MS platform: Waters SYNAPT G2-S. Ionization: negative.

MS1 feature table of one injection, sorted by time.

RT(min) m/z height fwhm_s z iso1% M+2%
13.26 106.040 2.8e2 8 - - -
13.27 483.272 4.7e2 14 - - -
13.27 525.030 3.2e2 6 - - -
13.27 321.209 3.0e2 5 - - -
13.29 140.940 8.3e2 7 - - -
13.29 353.200 5.3e2 11 - - -
13.29 279.163 3.0e2 12 - - -
13.29 144.924 2.6e2 4 - - -
13.29 312.173 2.1e2 6 - - -
13.31 336.030 4.0e3 3 - - -
13.31 160.018 4.0e3 3 - - -
13.31 349.002 4.0e3 4 1 16 -
13.31 199.006 3.4e3 3 - - -
13.31 335.023 3.4e3 4 - - -
13.31 231.015 3.0e3 3 2 16 -
13.31 204.981 3.0e3 4 - - -
13.31 268.037 2.8e3 3 - - -
13.31 367.013 2.7e3 3 - - -
13.31 352.025 2.4e3 3 - - -
13.31 269.045 2.3e3 3 - - -
13.31 252.042 2.2e3 3 - - -
13.31 529.067 2.1e3 6 1 32 -
13.31 402.004 2.1e3 3 - - -
13.31 183.002 2.0e3 3 - - -
13.31 208.992 2.0e3 3 - - -
13.31 228.009 1.9e3 3 - - -
13.31 351.017 1.9e3 3 - - -
13.31 377.070 1.8e3 3 - - -
13.31 176.012 1.8e3 3 - - -
13.31 206.985 1.5e3 3 - - -
13.31 167.007 1.5e3 3 - - -
13.31 200.986 1.5e3 6 - - -
13.31 121.029 1.5e3 4 - - -
13.31 222.980 1.4e3 3 - - -
13.31 214.982 1.4e3 4 - - -
13.31 116.928 1.3e3 6 - - -
13.31 450.940 1.1e3 3 - - -
13.31 452.935 1.1e3 3 - - -
13.31 253.049 1.0e3 5 - - -
13.31 168.015 9.6e2 3 - - -
13.31 500.994 9.0e2 5 - - -
13.31 434.946 8.2e2 3 - - -
13.31 525.038 8.2e2 6 - - -
13.31 412.962 8.0e2 3 - - -
13.31 358.999 7.8e2 3 - - -
13.31 296.947 7.8e2 5 - - -
13.31 375.015 7.7e2 3 - - -
13.31 119.050 7.3e2 3 - - -
13.31 402.996 7.1e2 4 - - -
13.31 137.024 6.8e2 3 - - -
13.31 135.970 6.2e2 6 - - -
13.31 179.035 6.2e2 3 - - -
13.31 390.989 5.5e2 4 - - -
13.31 442.951 5.5e2 5 - - -
13.31 273.076 5.3e2 3 - - -
13.31 206.975 5.3e2 3 - - -
13.31 230.996 4.8e2 6 - - -
13.31 370.965 4.1e2 4 - - -
13.31 188.985 4.0e2 5 - - -
13.31 446.060 3.9e2 3 - - -
13.31 149.995 3.9e2 7 - - -
13.31 204.030 3.7e2 4 - - -
13.31 378.011 3.6e2 5 - - -
13.31 146.965 3.5e2 3 - - -
13.31 123.008 3.5e2 4 - - -
13.31 557.024 3.4e2 12 - - -
13.31 124.015 3.2e2 4 - - -
13.31 221.972 3.2e2 7 - - -
13.31 248.972 3.1e2 5 - - -
13.31 187.006 2.5e2 5 - - -
13.31 218.013 2.5e2 6 - - -
13.31 224.963 2.5e2 12 - - -
13.33 280.973 2.8e3 5 - - -
13.33 306.920 1.7e3 3 - - -
13.33 571.289 7.1e2 6 - - -
13.33 228.978 3.5e2 7 - - -
13.34 180.973 2.3e3 5 - - -
13.34 595.289 7.6e2 6 - - -
13.34 186.929 5.7e2 4 - - -
13.39 322.887 2.7e3 4 - - -
13.39 146.961 1.4e3 10 - - -
13.39 324.883 1.0e3 4 - - -
13.39 276.882 8.6e2 4 - - -
13.39 288.935 7.1e2 4 - - -
13.41 130.966 3.9e3 13 - - -
13.41 310.872 4.2e2 9 - - -
13.42 955.454 4.4e2 9 - - -
13.42 500.226 2.7e2 12 - - -
13.42 953.438 2.1e2 10 - - -
13.46 164.927 7.9e2 12 - - -
13.47 116.928 8.2e2 7 - - -
13.47 525.034 4.7e2 11 - - -
13.47 310.869 3.0e2 14 - - -
13.49 529.067 1.6e3 9 1 31 -
13.49 541.030 3.8e2 6 - - -
13.49 313.061 2.9e2 8 - - -
13.49 551.047 2.5e2 7 - - -
13.51 321.044 2.1e3 7 - - -
13.51 258.991 1.3e3 12 - - -
13.51 207.994 8.8e2 9 - - -
